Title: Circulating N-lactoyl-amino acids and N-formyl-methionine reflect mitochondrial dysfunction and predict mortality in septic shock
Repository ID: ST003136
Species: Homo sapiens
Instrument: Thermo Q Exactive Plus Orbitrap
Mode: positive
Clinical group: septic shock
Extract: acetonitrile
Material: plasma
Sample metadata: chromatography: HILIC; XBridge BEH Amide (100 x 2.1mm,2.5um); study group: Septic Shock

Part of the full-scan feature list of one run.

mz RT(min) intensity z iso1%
155.093 3.30 1.4e5 - -
484.290 3.30 9.9e4 - -
113.058 3.30 9.5e4 - -
72.044 3.30 8.6e4 - -
256.821 3.30 7.9e4 - -
79.228 3.30 7.8e4 - -
79.450 3.30 6.9e4 - -
761.587 3.30 6.4e4 - -
71.048 3.30 6.2e4 - -
226.082 3.32 3.4e5 - -
288.130 3.32 3.4e5 - -
330.227 3.32 2.2e5 - -
117.085 3.32 1.1e5 - -
328.120 3.32 5.7e4 - -
114.073 3.34 9.0e5 - -
284.186 3.34 4.4e5 1 19
96.044 3.34 2.9e5 - -
127.123 3.36 2.0e5 - -
192.098 3.36 1.1e5 - -
177.087 3.38 1.5e5 - -
79.006 3.38 9.7e4 - -
167.045 3.38 6.9e4 - -
243.127 3.38 6.4e4 - -
120.044 3.38 4.7e4 - -
175.071 3.40 1.1e6 1 6
312.129 3.40 5.7e5 1 12
327.118 3.40 3.9e5 - -
240.071 3.40 3.3e5 - -
180.088 3.40 2.1e5 - -
157.061 3.40 2.0e5 - -
272.186 3.40 1.3e5 - -
514.337 3.40 1.1e5 1 25
282.160 3.40 9.7e4 - -
284.104 3.40 7.4e4 - -
280.109 3.40 7.4e4 - -
97.028 3.40 7.1e4 - -
285.258 3.40 6.8e4 - -
261.145 3.40 6.8e4 - -
148.039 3.40 5.0e4 - -
269.074 3.40 4.8e4 - -
78.784 3.40 4.1e4 - -
351.066 3.40 4.0e4 - -
200.103 3.40 3.7e4 - -
290.269 3.40 3.4e4 - -
95.060 3.40 3.2e4 - -
142.086 3.42 9.5e5 1 7
229.082 3.42 2.1e5 1 12
133.050 3.42 1.5e5 - -
211.071 3.42 1.1e5 - -
79.450 3.42 9.0e4 - -
257.150 3.42 7.7e4 - -
328.212 3.42 6.2e4 - -
210.134 3.42 5.0e4 - -
290.105 3.42 3.3e4 - -
201.087 3.46 8.0e5 1 9
216.196 3.46 1.9e5 - -
175.054 3.46 1.5e5 - -
181.061 3.46 1.3e5 - -
159.051 3.46 9.1e4 - -
152.057 3.46 9.0e4 - -
330.130 3.46 8.8e4 - -
83.086 3.46 7.6e4 - -
224.128 3.46 3.4e4 - -
125.164 3.48 4.0e5 - -
139.050 3.48 3.7e5 1 9
179.147 3.48 1.2e5 - -
122.024 3.48 1.0e5 - -
176.128 3.48 9.6e4 - -
140.034 3.48 6.4e4 - -
127.098 3.48 5.8e4 - -
251.103 3.48 5.4e4 - -
246.135 3.48 4.2e4 - -
215.096 3.48 3.6e4 - -
230.114 3.48 3.2e4 - -
120.011 3.50 1.3e5 - -
122.096 3.50 1.3e5 - -
259.093 3.50 1.2e5 - -
164.057 3.50 7.9e4 - -
165.076 3.50 6.0e4 - -
186.087 3.50 5.8e4 - -
104.107 3.50 4.3e4 - -
341.009 3.50 3.9e4 - -
128.143 3.50 3.8e4 - -
232.027 3.50 3.3e4 - -
121.065 3.52 9.7e4 - -
78.784 3.52 7.1e4 - -
282.156 3.52 5.0e4 - -
211.118 3.52 4.3e4 - -
377.145 3.54 1.5e5 - -
361.273 3.54 4.8e4 - -
350.119 3.54 3.5e4 - -
337.273 3.54 3.2e4 - -
312.172 3.56 7.4e5 1 17
150.113 3.56 6.6e5 - -
163.042 3.56 5.7e5 1 7
324.135 3.56 4.7e5 1 16
88.076 3.56 4.0e5 - -
126.066 3.56 4.0e5 - -
298.115 3.56 3.1e5 1 11
102.128 3.56 2.8e5 - -
258.170 3.56 2.6e5 1 17
603.293 3.56 2.0e5 - -
583.255 3.56 1.6e5 1 41
621.303 3.56 1.2e5 - -
133.032 3.56 1.2e5 - -
428.194 3.56 1.1e5 - -
154.072 3.56 1.1e5 - -
452.603 3.56 9.9e4 - -
205.034 3.56 8.7e4 - -
368.125 3.56 8.2e4 - -
97.065 3.56 7.3e4 - -
244.093 3.56 7.0e4 - -
230.140 3.56 5.3e4 - -
340.130 3.56 5.3e4 - -
364.552 3.56 5.2e4 - -
119.126 3.56 4.9e4 - -
549.064 3.56 4.8e4 - -
285.027 3.56 4.3e4 - -
87.092 3.56 4.2e4 - -
207.049 3.56 4.1e4 - -
132.077 3.56 4.0e4 - -
228.067 3.56 3.7e4 - -
133.086 3.56 3.6e4 - -
310.120 3.56 3.5e4 - -
151.097 3.56 3.4e4 - -
266.106 3.56 3.1e4 - -
312.136 3.58 3.5e5 - -
112.051 3.58 2.7e5 - -
579.293 3.58 1.6e5 - -
597.303 3.58 1.1e5 - -
271.227 3.58 7.8e4 - -
158.118 3.58 6.3e4 - -
720.055 3.58 5.9e4 - -
92.533 3.58 4.6e4 - -
311.128 3.58 4.3e4 - -
392.122 3.58 3.4e4 - -
299.258 3.58 3.3e4 - -
146.118 3.58 3.3e4 - -
182.067 3.60 1.8e5 - -
175.087 3.60 1.1e5 1 20
227.175 3.60 5.4e4 - -
328.131 3.60 5.0e4 - -
104.053 3.60 3.9e4 - -
391.053 3.63 1.1e6 - -
395.047 3.63 5.4e5 - -
259.104 3.63 3.2e5 - -
167.091 3.63 3.0e5 - -
192.069 3.63 2.3e5 - -
397.044 3.63 1.7e5 - -
147.065 3.63 1.3e5 - -
418.554 3.63 1.1e5 - -
251.114 3.63 9.3e4 - -
656.069 3.63 8.3e4 - -
184.118 3.63 7.7e4 - -
150.058 3.63 7.4e4 - -
174.087 3.63 6.9e4 - -
111.044 3.63 6.8e4 - -
417.555 3.63 6.2e4 - -
392.050 3.63 6.2e4 - -
197.129 3.63 6.2e4 - -
110.035 3.63 5.9e4 - -
194.070 3.63 5.8e4 - -
394.047 3.63 4.6e4 - -
870.079 3.63 4.6e4 - -
95.024 3.63 4.6e4 - -
611.052 3.63 4.5e4 - -
712.567 3.63 4.4e4 - -
708.074 3.63 3.9e4 - -
413.070 3.63 3.8e4 - -
127.075 3.63 3.7e4 - -
169.134 3.63 3.1e4 - -
416.556 3.63 3.1e4 - -
509.335 3.65 6.8e5 1 26
389.056 3.65 4.7e5 - -
181.038 3.65 3.3e5 - -
245.150 3.65 3.1e5 - -
555.056 3.65 2.0e5 - -
301.139 3.65 8.2e4 - -
234.041 3.65 8.0e4 - -
129.055 3.65 7.3e4 - -
90.055 3.65 7.1e4 - -
285.006 3.65 6.0e4 - -
83.049 3.65 5.6e4 - -
127.061 3.65 5.3e4 - -
283.008 3.65 5.1e4 - -
713.094 3.65 5.1e4 - -
173.092 3.65 4.1e4 - -
819.072 3.65 4.1e4 - -
366.548 3.65 4.0e4 - -
107.049 3.65 3.2e4 - -
878.067 3.65 3.2e4 - -
90.061 3.65 3.2e4 - -
478.197 3.67 2.6e5 1 25
219.076 3.67 1.6e5 - -
332.243 3.67 1.6e5 1 18
605.061 3.67 1.6e5 - -
207.113 3.67 1.4e5 - -
547.305 3.67 1.4e5 - -
337.051 3.67 1.1e5 - -
311.548 3.67 7.9e4 - -
